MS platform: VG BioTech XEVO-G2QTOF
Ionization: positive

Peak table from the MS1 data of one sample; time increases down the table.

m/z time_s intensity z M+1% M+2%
113.961 3 3.2e2 - - -
118.944 4 3.4e2 - - -
142.960 4 3.8e2 - - -
143.960 5 4.6e2 - - -
145.927 5 3.1e2 - - -
145.930 6 4.1e2 - - -
113.961 7 3.1e2 - - -
117.934 9 3.6e2 - - -
118.939 9 3.2e2 - - -
97.968 9 3.1e2 - - -
118.942 10 5.7e2 - - -
159.967 10 3.6e2 - - -
97.967 10 3.6e2 - - -
117.935 12 3.3e2 - - -
163.941 12 4.4e2 - - -
159.966 12 3.6e2 - - -
139.962 12 3.4e2 - - -
113.962 12 5.2e2 - - -
163.938 13 3.6e2 - - -
143.959 14 4.2e2 - - -
142.960 15 3.5e2 - - -
163.938 15 3.6e2 - - -
107.950 16 2.8e2 - - -
186.952 17 5.6e2 - - -
182.986 17 4.4e2 - - -
113.964 18 5.7e2 1 11 -
117.935 18 4.7e2 - - -
159.968 19 3.7e2 1 16 14
163.941 19 5.5e2 - - -
142.961 20 2.9e2 - - -
159.967 20 3.2e2 - - -
143.962 20 3.1e2 - - -
182.986 21 5.5e2 - - -
117.935 21 3.4e2 - - -
118.943 22 4.2e2 - - -
143.959 23 5.2e2 - - -
159.967 23 3.9e2 - - -
128.946 24 3.4e2 - - -
117.934 24 3.2e2 - - -
117.937 26 2.9e2 - - -
182.985 27 4.9e2 - - -
143.956 27 3.9e2 - - -
163.940 27 4.1e2 - - -
113.964 28 4.6e2 - - -
159.964 28 3.3e2 - - -
182.985 29 4.6e2 - - -
117.935 30 3.4e2 - - -
184.987 31 3.8e2 - - -
113.965 31 4.2e2 - - -
182.986 32 4.6e2 - - -
143.959 34 3.7e2 - - -
163.941 35 4.6e2 - - -
159.967 35 3.2e2 - - -
184.985 35 3.2e2 - - -
97.969 35 3.0e2 - - -
186.955 36 5.8e2 - - -
118.946 36 3.0e2 - - -
143.960 36 2.8e2 - - -
163.940 37 4.2e2 - - -
118.942 37 4.7e2 - - -
163.939 38 4.0e2 1 15 -
117.935 38 3.1e2 - - -
143.958 39 4.1e2 1 12 -
113.964 39 4.2e2 - - -
159.965 40 2.8e2 - - -
184.985 41 3.4e2 - - -
152.039 42 7.3e2 - - -
203.919 42 3.6e2 - - -
241.996 43 4.3e2 - - -
219.982 43 3.9e2 - - -
296.945 43 6.1e2 - - -
115.987 43 5.2e2 - - -
231.923 43 2.8e2 - - -
232.922 43 3.4e2 - - -
255.940 43 3.3e2 - - -
354.930 43 6.5e2 - - -
337.969 43 2.8e2 - - -
106.999 44 5.3e2 - - -
100.023 44 3.1e2 - - -
423.959 44 4.5e2 - - -
255.937 44 4.4e2 - - -
415.871 44 3.2e2 - - -
355.939 44 3.1e2 - - -
160.989 44 3.1e2 - - -
527.893 44 5.2e2 - - -
413.927 44 4.9e2 1 29 -
242.950 44 3.5e2 - - -
842.849 44 3.0e2 1 26 -
354.939 44 6.5e2 - - -
243.000 44 6.2e2 - - -
414.870 44 3.7e2 - - -
298.941 44 7.7e2 - - -
337.974 44 3.0e2 - - -
754.849 44 3.6e2 - - -
272.943 44 5.0e2 - - -
316.951 44 5.0e2 - - -
697.874 44 4.3e2 - - -
309.976 44 3.7e2 - - -
450.917 44 3.5e2 - - -
752.849 44 3.3e2 - - -
867.844 44 3.2e2 - - -
699.872 44 2.8e2 - - -
644.880 44 4.8e2 - - -
725.874 44 4.3e2 - - -
74.531 44 3.7e2 - - -
298.943 45 7.7e2 - - -
468.901 45 4.3e2 - - -
500.902 45 4.0e2 - - -
123.042 45 3.5e2 - - -
423.954 45 4.8e2 - - -
753.855 45 4.8e2 - - -
683.866 45 4.2e2 1 63 -
538.891 45 3.5e2 - - -
724.868 45 2.9e2 - - -
869.833 45 7.6e2 - - -
287.959 45 7.5e2 - - -
754.868 45 7.0e2 1 60 75
157.015 45 6.5e2 - - -
644.871 45 5.0e2 - - -
696.876 45 4.5e2 - - -
698.866 45 4.4e2 2 49 -
585.895 45 7.0e2 - - -
241.953 45 3.9e2 - - -
798.351 45 3.7e2 - - -
425.953 45 3.6e2 - - -
500.909 45 3.5e2 - - -
839.846 45 2.9e2 - - -
297.945 45 7.5e2 - - -
453.901 45 6.9e2 - - -
614.889 45 5.8e2 - - -
315.954 45 5.1e2 - - -
528.898 45 4.6e2 1 55 -
604.870 45 3.4e2 - - -
784.851 45 3.2e2 - - -
812.344 45 2.9e2 - - -
106.004 45 6.6e2 - - -
468.915 45 6.2e2 - - -
697.862 45 5.5e2 - - -
536.886 45 4.4e2 - - -
868.859 45 3.6e2 - - -
610.863 45 3.6e2 - - -
70.979 45 3.5e2 - - -
471.916 45 3.1e2 - - -
94.545 45 3.0e2 - - -
414.914 45 5.3e2 - - -
586.894 45 4.4e2 - - -
752.878 45 3.7e2 - - -
870.343 45 3.0e2 - - -
644.888 45 6.8e2 - - -
840.853 45 4.6e2 2 55 -
74.032 45 3.9e2 - - -
267.017 45 3.1e2 - - -
213.917 45 3.1e2 - - -
697.370 45 2.9e2 - - -
158.012 46 6.3e2 - - -
160.992 46 5.6e2 - - -
869.859 46 4.9e2 - - -
469.915 46 4.6e2 - - -
231.926 46 3.6e2 - - -
812.359 46 3.5e2 2 122 -
925.836 46 3.4e2 - - -
753.878 46 3.4e2 - - -
387.921 46 2.8e2 - - -
755.860 46 5.6e2 - - -
727.861 46 5.1e2 1 58 -
698.876 46 4.9e2 - - -
538.888 46 4.8e2 - - -
586.884 46 4.7e2 - - -
454.900 46 4.0e2 - - -
983.822 46 3.8e2 2 84 -
584.390 46 3.5e2 - - -
298.950 46 3.3e2 - - -
1026.818 46 3.3e2 - - -
265.931 46 3.2e2 - - -
83.536 46 3.1e2 - - -
539.888 46 3.0e2 - - -
754.845 46 2.9e2 - - -
100.023 46 6.2e2 - - -
752.861 46 3.8e2 - - -
471.907 46 3.6e2 - - -
927.846 46 3.3e2 1 63 -
811.840 46 3.1e2 - - -
613.892 46 7.6e2 - - -
644.878 46 5.8e2 - - -
697.879 46 3.8e2 2 69 -
266.019 46 3.7e2 - - -
696.868 46 3.3e2 - - -
1041.815 46 3.0e2 - - -
898.324 46 2.9e2 2 91 -
783.861 46 2.9e2 - - -
583.395 46 4.7e2 - - -
812.846 46 3.7e2 - - -
263.931 46 3.6e2 - - -
854.351 46 2.8e2 2 112 -
614.884 46 7.6e2 1 52 -
499.908 46 5.4e2 - - -
309.974 46 3.9e2 - - -
537.890 46 3.7e2 - - -
855.846 46 3.5e2 - - -
240.952 46 7.8e2 1 27 -
868.844 46 6.4e2 1 85 -
316.953 46 5.1e2 - - -
337.969 46 4.9e2 - - -
243.006 46 4.5e2 - - -
644.865 46 4.2e2 - - -
254.942 46 3.1e2 - - -
66.019 46 7.5e2 - - -
841.839 46 4.5e2 - - -
784.853 46 3.1e2 - - -
470.916 46 5.6e2 - - -
297.946 46 5.4e2 - - -
355.934 46 5.1e2 - - -
528.908 46 4.3e2 - - -
266.012 46 3.3e2 - - -
243.000 47 7.7e2 - - -
584.884 47 6.9e2 - - -
298.939 47 6.6e2 - - -
583.883 47 5.7e2 - - -
240.916 47 4.4e2 - - -
140.962 47 4.3e2 - - -
726.861 47 4.2e2 - - -
315.949 47 3.4e2 - - -
585.907 47 3.0e2 - - -
926.821 47 2.8e2 - - -
297.941 47 6.6e2 - - -
413.868 47 4.9e2 - - -
500.908 47 2.8e2 - - -
288.958 47 5.7e2 - - -
272.946 47 5.5e2 - - -
387.927 47 3.0e2 - - -
149.952 47 3.3e2 - - -
698.864 47 3.1e2 - - -
271.951 47 6.0e2 - - -
436.869 47 3.8e2 - - -
266.922 47 3.5e2 - - -
548.823 48 3.1e2 - - -
522.839 48 3.3e2 - - -
354.877 48 3.1e2 - - -
406.852 48 3.1e2 - - -
602.769 48 7.7e2 - - -
436.839 48 6.2e2 - - -
634.791 48 3.2e2 - - -
522.802 48 4.0e2 - - -
405.826 48 7.4e2 - - -
603.765 48 3.9e2 - - -
435.847 48 3.2e2 - - -
604.770 48 7.1e2 - - -
688.737 48 4.9e2 - - -
491.799 48 3.9e2 - - -
854.649 48 3.5e2 - - -
492.788 48 6.5e2 - - -
660.706 48 3.2e2 - - -
489.785 48 7.3e2 - - -
408.823 48 3.8e2 - - -
856.634 48 3.7e2 - - -
992.551 48 3.6e2 1 89 -
293.846 48 3.4e2 - - -
912.593 48 3.1e2 - - -
742.672 49 7.0e2 - - -
1078.517 49 5.6e2 - - -
992.569 49 2.9e2 - - -
207.889 49 5.8e2 - - -
910.586 49 5.3e2 - - -
826.635 49 5.1e2 - - -
492.780 49 3.7e2 - - -
1162.480 49 3.5e2 - - -
660.719 49 3.4e2 - - -
1190.449 49 3.1e2 - - -
824.629 49 5.6e2 - - -
994.553 49 5.3e2 1 42 49
1063.503 49 3.2e2 1 39 -
978.544 49 3.2e2 - - -
1330.397 49 3.0e2 - - -
1076.518 49 2.8e2 - - -
1105.486 49 4.1e2 - - -
1246.442 49 3.6e2 - - -
1468.309 49 3.7e2 - - -
1470.303 49 3.7e2 - - -
1147.470 49 3.3e2 1 60 -
978.523 49 3.1e2 - - -
1089.476 49 3.8e2 - - -
526.760 49 3.3e2 - - -
1105.474 49 3.2e2 - - -
1007.013 49 2.9e2 - - -
1005.508 49 4.4e2 - - -
963.517 49 4.0e2 - - -
1089.501 49 3.8e2 - - -
1173.446 49 3.7e2 - - -
1298.385 49 3.6e2 1 104 -
1006.525 49 5.7e2 1 59 -
1384.331 49 4.8e2 1 62 72
1091.494 49 4.1e2 - - -
881.564 49 3.6e2 - - -
459.772 49 7.0e2 - - -
572.753 49 4.3e2 - - -
1134.456 49 4.0e2 - - -
1131.438 49 3.7e2 2 75 -
1257.404 49 3.4e2 1 86 104
1342.374 49 3.0e2 - - -
1300.377 50 6.4e2 - - -
1090.475 50 5.4e2 - - -
1004.519 50 3.4e2 - - -
1342.347 50 3.2e2 - - -
1049.472 50 3.0e2 - - -
1220.410 50 2.9e2 - - -
1051.504 50 2.9e2 - - -
882.576 50 6.9e2 - - -
1131.450 50 6.3e2 - - -
921.553 50 5.6e2 - - -
1050.487 50 5.3e2 - - -
1174.448 50 5.3e2 1 65 -
1214.420 50 4.8e2 1 109 -
1092.469 50 4.7e2 - - -
548.710 50 4.4e2 - - -
1217.411 50 3.9e2 - - -
1260.377 50 3.8e2 - - -
1298.365 50 3.3e2 1 111 -
923.550 50 3.3e2 - - -
1467.287 50 3.2e2 - - -
632.667 50 3.1e2 - - -
798.601 50 3.0e2 - - -
461.760 50 3.0e2 - - -
1005.528 50 4.8e2 - - -
714.660 50 2.9e2 - - -
796.633 50 6.3e2 - - -
214.844 50 3.8e2 - - -
1302.380 50 3.5e2 - - -
634.643 50 3.3e2 - - -
1172.423 50 3.2e2 - - -
123.927 50 3.7e2 - - -
274.872 50 3.4e2 - - -
466.724 50 2.9e2 - - -
517.806 50 4.7e2 - - -
464.736 50 3.3e2 - - -
702.622 50 5.1e2 - - -
461.775 50 3.2e2 - - -
618.662 50 6.1e2 - - -
1038.476 50 5.4e2 - - -
1042.469 50 4.2e2 - - -
954.514 50 4.1e2 - - -
1122.417 50 3.8e2 1 44 -
296.805 50 7.6e2 - - -
382.767 50 5.5e2 - - -
700.626 50 4.7e2 - - -
601.770 50 4.4e2 - - -
632.645 50 3.8e2 - - -
558.839 50 3.4e2 - - -
952.510 50 3.0e2 - - -
956.493 50 3.0e2 - - -
870.546 51 6.4e2 - - -
616.663 51 6.0e2 - - -
868.542 51 5.5e2 - - -
786.586 51 5.4e2 - - -
198.854 51 5.1e2 - - -
381.083 51 3.2e2 - - -
349.882 51 7.4e2 - - -
524.661 51 6.1e2 - - -
438.712 51 4.3e2 - - -
606.640 51 3.4e2 - - -
151.949 51 3.2e2 - - -
284.815 51 5.7e2 - - -
333.890 51 4.6e2 - - -
526.668 51 4.5e2 - - -
292.936 51 3.9e2 - - -
608.637 51 3.5e2 - - -
442.716 51 2.8e2 - - -
440.711 51 5.6e2 - - -
306.954 51 5.3e2 - - -
331.870 51 4.9e2 - - -
514.643 51 5.8e2 - - -
512.654 51 3.0e2 - - -
195.974 51 3.0e2 - - -
272.787 51 6.4e2 - - -
183.960 51 6.1e2 - - -
296.920 51 4.3e2 - - -
198.055 51 3.2e2 - - -
296.067 51 7.4e2 - - -
195.977 51 6.2e2 - - -
249.914 51 3.8e2 - - -
214.050 51 5.9e2 - - -
286.778 51 5.0e2 - - -
222.031 51 3.2e2 - - -
372.849 51 3.0e2 - - -
264.757 51 2.9e2 - - -
380.063 51 2.9e2 - - -
222.029 51 7.1e2 - - -
323.842 51 5.8e2 - - -
173.128 51 5.8e2 - - -
262.759 51 5.6e2 - - -
360.110 51 3.2e2 - - -
175.118 52 7.7e2 - - -
336.692 52 4.7e2 - - -
260.762 52 4.3e2 - - -
106.049 52 4.1e2 - - -
337.858 52 5.9e2 - - -
175.124 52 4.6e2 - - -
286.139 52 4.7e2 - - -
224.978 52 4.6e2 - - -
342.109 52 3.9e2 - - -
168.005 52 3.0e2 - - -
